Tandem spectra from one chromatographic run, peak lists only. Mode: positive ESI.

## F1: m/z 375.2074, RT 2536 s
	(375.2076,999)
	(319.1453,738)
	(263.0829,176)

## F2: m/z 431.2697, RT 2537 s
	(375.3527,999)
	(375.9854,102)

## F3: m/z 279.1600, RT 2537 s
	(205.1313,999)
	(149.1175,170)
	(205.8397,121)

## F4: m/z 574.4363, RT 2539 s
	(487.4724,999)
	(461.4973,519)
	(556.6180,384)
	(462.4887,306)
	(555.6381,239)
	(537.7350,205)
	(517.5771,194)
	(530.6362,181)
	(529.4431,163)
	(337.3659,152)
	(349.3938,119)
	(557.6673,102)
	(308.3840,93)
	(340.3430,81)
	(515.5248,76)
	(312.3597,68)
	(420.5084,68)
	(499.2823,60)
	(511.6778,58)
	(245.2276,58)
	(501.7146,57)
	(365.3796,53)

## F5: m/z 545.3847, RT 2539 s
	(487.4579,999)
	(528.7261,441)
	(529.5971,396)
	(527.7133,342)
	(489.7779,270)
	(308.3076,107)
	(501.4659,107)
	(486.5446,96)
	(488.3160,80)
	(518.7125,79)
	(500.6810,52)
	(221.2671,44)
	(472.4555,41)
	(138.1795,36)
	(433.7827,34)
	(363.4292,32)

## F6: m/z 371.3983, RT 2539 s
	(195.0357,999)
	(343.3759,508)
	(116.9677,243)
	(285.0087,223)
	(301.3286,220)
	(353.3604,209)
	(355.0685,132)
	(283.3194,105)
	(268.9491,84)
	(203.1439,78)
	(310.9945,60)
	(300.3266,60)
	(329.0032,34)
	(189.1291,32)

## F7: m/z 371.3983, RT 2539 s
	(355.2522,999)
	(329.2659,76)
	(259.3047,46)
	(352.9339,42)
	(326.6508,33)

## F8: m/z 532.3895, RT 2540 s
	(431.2704,999)
	(375.2076,629)
	(487.3326,525)

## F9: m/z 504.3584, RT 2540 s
	(487.5508,999)
	(448.4882,689)
	(486.6890,511)
	(447.5304,262)
	(485.8048,261)
	(472.3199,68)
	(469.5370,66)
	(495.4769,62)
	(445.5103,40)
	(474.7153,36)

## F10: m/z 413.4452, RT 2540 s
	(413.4503,999)
	(380.3881,460)
	(149.0597,456)
	(103.0752,391)
	(354.3709,337)
	(396.3854,337)
	(367.3735,328)
	(396.3293,233)
	(109.1012,217)
	(368.3907,216)
	(324.3595,183)
	(221.7586,170)
	(298.3102,164)
	(342.0558,161)
	(373.3013,156)
	(90.9457,155)
	(249.8204,153)
	(119.1467,151)
	(204.2501,150)
	(157.9865,150)
	(151.0712,146)
	(158.0251,143)

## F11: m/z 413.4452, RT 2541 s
	(380.7253,999)
	(337.4170,558)
	(395.7091,530)
	(383.7146,521)
	(356.7720,452)
	(384.7148,399)
	(379.6625,298)
	(340.7585,280)
	(301.3741,216)
	(372.4560,212)
	(153.0161,208)
	(314.6893,208)
	(336.0877,195)
	(261.0862,190)
	(175.2031,183)

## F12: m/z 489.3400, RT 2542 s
	(377.2137,999)
	(376.2108,663)
	(433.2761,432)
	(432.2733,109)
	(375.2069,102)
	(320.1475,81)
	(321.1508,61)
	(489.3469,53)
	(123.1165,34)
	(137.0962,31)

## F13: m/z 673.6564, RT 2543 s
	(184.0729,999)
	(348.3229,645)
	(617.3368,74)
	(215.1062,51)
	(561.2764,49)
	(326.3355,43)
	(599.3225,33)

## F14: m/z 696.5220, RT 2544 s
	(210.2257,999)
	(364.3785,351)
	(678.7607,126)
	(333.3267,93)
	(637.6882,56)
	(555.6006,56)
	(184.1189,55)
	(636.6877,41)
	(210.9675,40)
	(677.8775,38)
	(658.9086,33)

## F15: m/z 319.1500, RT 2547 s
	(263.0828,999)

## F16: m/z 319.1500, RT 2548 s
	(263.1400,999)
	(263.8497,106)
	(301.3393,36)

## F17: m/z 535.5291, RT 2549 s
	(479.4572,999)
	(517.6740,419)
	(490.5665,356)
	(519.1891,292)
	(503.4058,127)
	(423.3948,97)
	(475.5811,86)
	(499.6698,67)
	(281.2462,56)
	(520.6964,49)
	(480.3312,44)
	(488.7435,31)

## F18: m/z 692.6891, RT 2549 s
	(184.0729,999)
	(350.8995,68)
	(345.1595,64)
	(261.1813,61)
	(250.7292,61)
	(205.7760,56)
	(110.9779,56)
	(422.1582,56)
	(579.5319,56)
	(387.8089,55)
	(177.9346,53)
	(97.9327,51)

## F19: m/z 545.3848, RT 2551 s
	(489.5463,999)
	(527.7545,450)
	(488.6703,404)
	(500.4032,231)
	(526.8231,162)
	(487.9202,113)
	(501.5559,91)
	(509.7972,77)
	(515.6024,74)
	(401.6915,68)
	(528.6136,58)
	(475.7155,55)
	(383.4473,55)
	(507.6668,51)
	(490.4662,48)
	(461.6588,47)
	(512.6974,44)
	(467.8096,42)
	(446.7487,39)
	(419.4397,36)
	(450.8225,35)
	(316.1897,35)

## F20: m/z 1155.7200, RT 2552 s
	(1039.7521,999)
	(1137.9803,777)
	(937.0669,736)
	(981.0555,721)
	(1059.0204,721)
	(765.6664,712)
	(688.7964,683)
	(992.9170,674)
	(816.7361,618)
	(833.8715,608)
	(940.1414,582)
	(423.3367,562)
	(851.8716,552)
	(1044.2590,523)
	(903.7670,509)
	(842.7389,495)
	(997.8170,482)
	(849.2675,434)
	(713.1222,418)
	(1112.2859,400)
	(1011.5618,399)
	(864.8944,379)

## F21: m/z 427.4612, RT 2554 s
	(371.4586,999)
	(221.2740,255)
	(233.2779,194)
	(315.3660,119)
	(367.2771,89)
	(370.7633,81)
	(391.4500,51)
	(129.0769,30)

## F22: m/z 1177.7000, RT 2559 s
	(886.6114,999)
	(885.6089,413)
	(884.6061,161)
	(1133.7166,100)
	(1177.7065,72)

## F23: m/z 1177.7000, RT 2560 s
	(886.9066,999)
	(885.9630,465)
	(884.9457,148)
	(1160.0674,59)

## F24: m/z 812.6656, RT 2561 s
	(184.0730,999)
	(207.9977,379)
	(326.3415,127)
	(605.5516,97)
	(375.1980,95)
	(627.5266,67)
	(431.2696,59)
	(758.1114,53)
	(446.1974,48)
	(423.2993,45)
	(514.3490,44)
	(412.9612,44)
	(652.5947,43)
	(410.0688,43)
	(148.8175,42)
	(783.4765,41)
	(161.8150,38)
	(397.3481,36)

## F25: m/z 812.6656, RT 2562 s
	(487.4455,999)
	(627.7782,213)
	(431.3658,134)
	(794.7220,55)
	(700.9094,43)
	(725.7147,37)

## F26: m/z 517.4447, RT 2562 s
	(405.4711,999)
	(502.6033,134)
	(461.3697,37)

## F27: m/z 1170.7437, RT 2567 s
	(1153.4734,999)
	(1154.1075,791)
	(819.8851,483)
	(323.3185,476)
	(792.5046,444)
	(391.7306,402)
	(1089.2889,397)
	(685.7704,392)
	(926.8043,371)
	(1031.9498,336)
	(818.5327,330)
	(728.1053,303)
	(879.0006,280)
	(1059.3041,265)
	(814.7179,262)
	(555.8580,252)
	(858.0374,251)
	(1024.8922,249)
	(1136.0453,241)
	(1028.3921,201)
	(1010.2069,201)
	(869.0405,193)

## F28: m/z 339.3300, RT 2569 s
	(97.1362,999)
	(268.0283,832)
	(125.0854,350)
	(283.3008,270)
	(153.1987,187)
	(320.7190,117)
	(248.1504,64)
	(152.1200,54)
	(303.0095,41)

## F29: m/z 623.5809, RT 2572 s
	(511.2600,999)
	(567.3192,357)
	(455.1963,209)
	(439.2031,176)
	(493.2520,136)
	(198.2319,66)
	(609.7665,64)
	(420.7293,62)
	(494.2519,61)
	(131.0007,61)
	(140.1430,54)
	(488.9765,54)
	(298.1344,54)
	(227.7410,52)
	(100.8623,49)

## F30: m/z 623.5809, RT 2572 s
	(286.2911,999)
	(567.4664,599)
	(547.6989,438)
	(605.7186,205)
	(511.5711,84)
	(606.7222,61)
	(578.6594,56)
	(287.0427,53)
	(563.5111,46)
	(565.6404,46)
	(568.4350,35)

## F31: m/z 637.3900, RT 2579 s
	(459.2556,999)
	(581.3282,995)
	(637.3920,855)
	(458.2521,769)
	(402.1900,399)
	(403.1929,378)
	(525.2657,264)
	(580.3260,196)
	(457.2493,191)
	(401.1878,133)
	(524.2628,128)
	(515.3193,81)
	(430.2212,71)
	(431.2231,53)
	(346.1264,41)
	(514.3161,40)
	(161.0953,36)

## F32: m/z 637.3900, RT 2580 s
	(581.4990,999)
	(580.5336,324)
	(459.3980,175)
	(458.4185,167)
	(515.4739,73)
	(525.4465,47)
	(457.3820,45)
	(514.5010,43)
	(579.6828,41)

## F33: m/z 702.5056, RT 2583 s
	(184.1245,999)
	(590.6766,757)
	(184.7750,183)
	(684.8159,144)
	(683.8369,79)
	(685.7386,48)
	(643.8062,47)
	(590.0292,42)
	(644.7440,31)

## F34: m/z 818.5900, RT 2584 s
	(800.8044,999)
	(482.3493,293)
	(784.7864,288)
	(481.3507,222)
	(633.7396,110)
	(184.0478,105)
	(458.3603,87)
	(457.3536,82)
	(801.6008,52)
	(704.7556,38)

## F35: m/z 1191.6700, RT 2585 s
	(261.0275,999)
	(279.0381,306)
	(170.9961,136)
	(380.2462,127)
	(900.5795,86)
	(542.2971,75)
	(201.0065,65)
	(158.9961,62)
	(219.0168,44)
	(98.9751,34)
	(392.2468,32)
	(185.0118,32)

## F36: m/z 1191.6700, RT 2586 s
	(900.8702,999)
	(542.4486,277)
	(1173.9955,132)
	(780.7274,78)
	(882.8198,54)
	(662.6093,38)

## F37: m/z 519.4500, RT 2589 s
	(406.5253,999)
	(407.5224,401)
	(503.6522,392)
	(364.5215,348)
	(405.5430,283)
	(504.6235,160)
	(363.5319,148)
	(446.6114,107)
	(365.5284,99)
	(447.6130,49)

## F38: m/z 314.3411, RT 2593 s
	(296.4917,999)
	(297.3763,53)

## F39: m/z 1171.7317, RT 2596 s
	(1136.9915,999)
	(1155.0250,974)
	(1038.3782,897)
	(1085.4467,676)
	(882.2871,628)
	(1145.7328,517)
	(824.8976,497)
	(1042.8805,485)
	(548.5079,484)
	(1030.5299,394)
	(1108.9396,394)
	(583.3732,390)
	(1017.0085,383)
	(1122.9749,360)
	(1124.1630,354)
	(1037.6398,349)
	(892.8911,346)
	(781.6990,340)
	(777.9565,325)
	(842.5573,305)
	(862.8145,285)
	(799.9515,270)

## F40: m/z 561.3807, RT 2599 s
	(543.7940,999)
	(542.7238,339)
	(503.9329,235)
	(448.7164,196)
	(505.6931,166)
	(504.8499,158)
	(546.7649,149)
	(489.7401,109)
	(501.7048,91)
	(517.7507,90)
	(515.6902,76)
	(529.6672,72)
	(525.7120,71)
	(502.8365,63)
	(533.7647,61)
	(487.6677,55)
	(476.5312,55)
	(516.6160,53)
	(450.3454,52)
	(544.7493,51)
	(519.7134,46)
	(488.6677,44)

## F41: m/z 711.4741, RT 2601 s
	(693.8746,999)
	(655.7755,749)
	(694.6595,680)
	(517.7562,588)
	(693.0410,524)
	(651.8190,505)
	(613.7535,464)
	(653.8312,364)
	(640.1270,348)
	(652.7228,346)
	(635.5122,313)
	(599.5430,308)
	(675.8136,243)
	(574.7172,233)
	(580.9421,218)
	(654.9573,214)
	(575.8946,212)
	(593.6209,210)
	(530.6611,196)
	(666.8333,195)
	(563.6356,174)
	(679.8667,163)

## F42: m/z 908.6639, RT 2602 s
	(255.3210,999)
	(227.2809,749)
	(891.8922,212)
	(255.9213,108)
	(487.5156,42)
	(890.9570,36)
	(515.5576,35)
	(228.0727,34)

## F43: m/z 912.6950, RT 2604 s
	(255.3020,999)
	(227.2422,625)
	(256.0792,99)
	(227.8954,92)
	(895.9089,92)
	(387.4379,45)
	(299.3628,36)
	(271.3208,36)
	(894.9197,35)
	(359.4095,35)

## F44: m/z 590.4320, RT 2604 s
	(133.0858,999)
	(531.4710,903)
	(291.2319,855)
	(123.1169,843)
	(447.2614,823)
	(391.2070,689)
	(247.2061,679)
	(590.4278,655)
	(140.1425,631)
	(109.1007,504)
	(253.0009,471)
	(549.3834,439)
	(463.7844,405)
	(322.9674,400)
	(272.9436,384)
	(344.7008,382)
	(339.7172,368)

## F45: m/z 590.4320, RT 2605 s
	(573.5992,999)
	(572.7326,987)
	(503.5397,426)
	(571.7861,353)
	(533.9711,254)
	(531.7839,250)
	(532.7171,243)
	(534.6843,194)
	(554.7568,147)
	(530.5587,129)
	(478.7233,108)
	(477.7777,100)
	(545.6883,99)
	(505.6694,82)
	(547.7963,75)
	(555.6208,73)
	(516.6146,69)
	(517.6802,65)
	(560.6866,65)
	(558.6770,62)
	(543.6979,59)
	(574.4764,49)

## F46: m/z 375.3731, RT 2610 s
	(319.2887,999)
	(151.1845,693)
	(165.1731,617)
	(123.0689,563)
	(149.1517,427)
	(175.1632,318)
	(137.1736,264)
	(177.2113,193)
	(333.4066,178)
	(247.2579,145)
	(150.1281,127)
	(179.2230,122)
	(98.9134,115)
	(302.3485,87)
	(300.7271,73)
	(264.8076,72)

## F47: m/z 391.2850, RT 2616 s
	(149.1188,999)
	(279.2541,984)
	(363.3513,618)
	(335.3151,538)
	(261.1461,202)
	(307.3227,192)
	(167.0759,166)
	(251.2056,50)
	(191.2248,46)
	(374.4408,37)
	(332.9812,31)

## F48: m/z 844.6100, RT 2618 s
	(184.0728,999)
	(283.0183,453)
	(227.2000,188)
	(199.1680,106)
	(562.4861,104)
	(302.9632,102)
	(284.0216,89)
	(264.2678,73)
	(138.1270,69)
	(219.1733,66)
	(507.3909,62)
	(255.2328,60)
	(541.4228,56)
	(146.9819,54)
	(481.2352,50)
	(732.5661,45)
	(515.3998,45)
	(185.0756,44)
	(109.1004,37)
	(395.2601,37)
	(95.0852,36)
	(542.4733,36)

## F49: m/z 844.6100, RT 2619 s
	(826.8365,999)
	(659.8025,581)
	(810.8169,418)
	(730.7141,124)
	(808.9200,107)
	(732.8940,87)
	(698.8257,73)
	(724.7157,73)
	(690.8646,51)
	(562.6841,47)
	(283.2080,43)
	(184.2253,41)
	(483.6542,39)
	(584.8430,35)
	(785.8678,33)
	(731.9426,31)
	(583.7637,31)
	(701.6805,31)
	(759.7863,31)

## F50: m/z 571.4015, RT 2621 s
	(553.6603,999)
	(552.7028,636)
	(515.6060,303)
	(554.5459,126)
	(514.6097,124)
	(513.6523,111)
	(527.5560,111)
	(482.7644,105)
	(563.3083,93)
	(512.7482,79)
	(507.7776,63)
	(496.9497,57)
	(365.4105,53)
	(538.6827,48)
	(535.0829,46)
	(240.2949,44)
	(528.6264,43)
	(522.7803,43)
	(394.8516,42)
	(535.7867,40)
	(516.5577,40)
	(451.8724,38)

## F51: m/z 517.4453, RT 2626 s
	(405.4896,999)
	(502.6701,116)
	(406.1507,77)
	(499.6537,30)

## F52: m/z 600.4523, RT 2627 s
	(582.7772,999)
	(513.4656,648)
	(581.8300,443)
	(544.6497,307)
	(543.6007,286)
	(583.6733,246)
	(558.5779,124)
	(414.6784,123)
	(557.6798,119)
	(360.3186,115)
	(539.6711,107)
	(540.8019,92)
	(412.7253,90)
	(554.7574,89)
	(542.6492,87)
	(564.7630,86)
	(442.6852,86)
	(468.8359,86)
	(415.5095,85)
	(456.6738,83)
	(565.8600,79)
	(515.6264,75)

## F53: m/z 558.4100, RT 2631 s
	(513.3480,999)
	(457.2856,601)
	(140.1430,107)
	(502.3153,105)
	(446.2521,97)
	(445.2489,67)
	(501.3121,50)
	(502.4329,36)

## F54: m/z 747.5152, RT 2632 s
	(184.0731,999)
	(185.0768,135)
	(463.2191,31)

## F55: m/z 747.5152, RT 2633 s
	(729.7885,999)
	(634.7915,482)
	(184.0881,468)
	(635.7961,444)
	(689.7487,378)
	(687.6807,299)
	(649.8796,221)
	(606.7361,177)
	(729.1075,173)
	(660.5430,169)
	(736.1287,137)
	(562.7129,125)
	(688.9065,116)
	(730.7806,111)
	(716.0172,96)
	(700.9044,87)
	(615.7888,82)
	(465.4795,80)
	(463.3698,78)
	(673.8182,77)
	(711.9166,75)
	(636.6143,74)

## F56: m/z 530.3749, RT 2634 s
	(512.6698,999)
	(513.5527,598)
	(498.5526,443)
	(511.8595,241)
	(474.5030,176)
	(503.7661,91)
	(483.7434,79)
	(496.7409,72)
	(220.2100,59)
	(484.8267,57)
	(485.6642,55)
	(502.7600,53)
	(473.6685,48)
	(488.4341,48)
	(417.3900,45)
	(440.8237,35)
	(486.5655,35)
	(282.7002,33)
	(446.6967,33)
	(521.5339,32)

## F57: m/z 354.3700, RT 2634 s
	(103.0695,999)
	(175.1279,468)
	(337.3611,403)
	(227.2685,65)
	(323.3505,57)
	(97.1306,55)
	(256.3170,54)
	(283.3419,49)
	(255.3188,41)
	(318.3775,37)
	(125.1565,34)

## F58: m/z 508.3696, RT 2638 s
	(490.6672,999)
	(315.1228,349)
	(489.7105,192)
	(472.7276,116)
	(491.5916,80)
	(462.7076,36)

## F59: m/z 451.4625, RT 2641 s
	(99.1124,999)
	(140.1304,864)
	(395.4388,423)
	(419.6953,94)
	(179.2173,62)
	(183.1417,60)
	(95.1224,55)
	(157.1511,55)
	(141.0089,50)
	(396.0727,49)
	(279.2500,46)
	(283.3221,33)
	(339.3645,31)

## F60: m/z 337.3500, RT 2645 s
	(123.1318,999)
	(97.1233,708)
	(235.2520,210)
	(113.1365,149)
	(280.7246,145)
	(318.6594,124)
	(295.3635,117)
	(147.1893,87)
	(293.7930,85)
	(215.2708,79)
	(133.1071,77)
	(140.1526,68)

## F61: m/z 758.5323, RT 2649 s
	(573.7173,999)
	(617.7795,404)
	(184.1333,318)
	(740.8462,172)
	(699.7006,152)
	(281.1995,149)
	(503.3315,137)
	(429.2625,82)
	(646.7710,59)
	(645.9060,43)
	(698.8005,37)
	(740.0690,34)
	(476.5157,33)
	(574.5007,30)

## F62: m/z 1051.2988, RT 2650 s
	(966.9431,999)
	(1032.9086,599)
	(1034.2623,499)
	(850.8304,462)
	(826.8916,448)
	(1024.4991,377)
	(889.0516,350)
	(970.1774,323)
	(868.6421,313)
	(689.6895,287)
	(939.8763,276)
	(919.9862,275)
	(972.7959,270)
	(759.7820,268)
	(1015.3396,250)
	(721.5568,250)
	(964.9330,248)
	(1043.3364,233)
	(511.4953,231)
	(768.1113,218)
	(1037.4768,217)
	(938.8667,208)

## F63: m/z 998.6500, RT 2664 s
	(980.9594,999)
	(939.1251,112)
	(878.6759,108)
	(836.9008,104)
	(493.7999,91)
	(494.7756,84)
	(492.7607,78)
	(913.7922,73)
	(613.5537,72)
	(599.8367,64)
	(910.8138,60)
	(943.8783,58)
	(511.5603,57)
	(844.9869,52)
	(776.8936,47)
	(491.8301,46)
	(779.8043,46)
	(779.1351,46)
	(690.9648,45)
	(982.2737,43)
	(887.0219,38)
	(834.7311,38)

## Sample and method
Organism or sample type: Homo sapiens
Mass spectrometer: LTQ Orbitrap Velos
Material: primary human airway epithelial cells
Time: 12 h
Treatment: mock infection
Method: lipidomics LC-MS/MS positive mode, HSS T3 column, LTQ Orbitrap Velos
Data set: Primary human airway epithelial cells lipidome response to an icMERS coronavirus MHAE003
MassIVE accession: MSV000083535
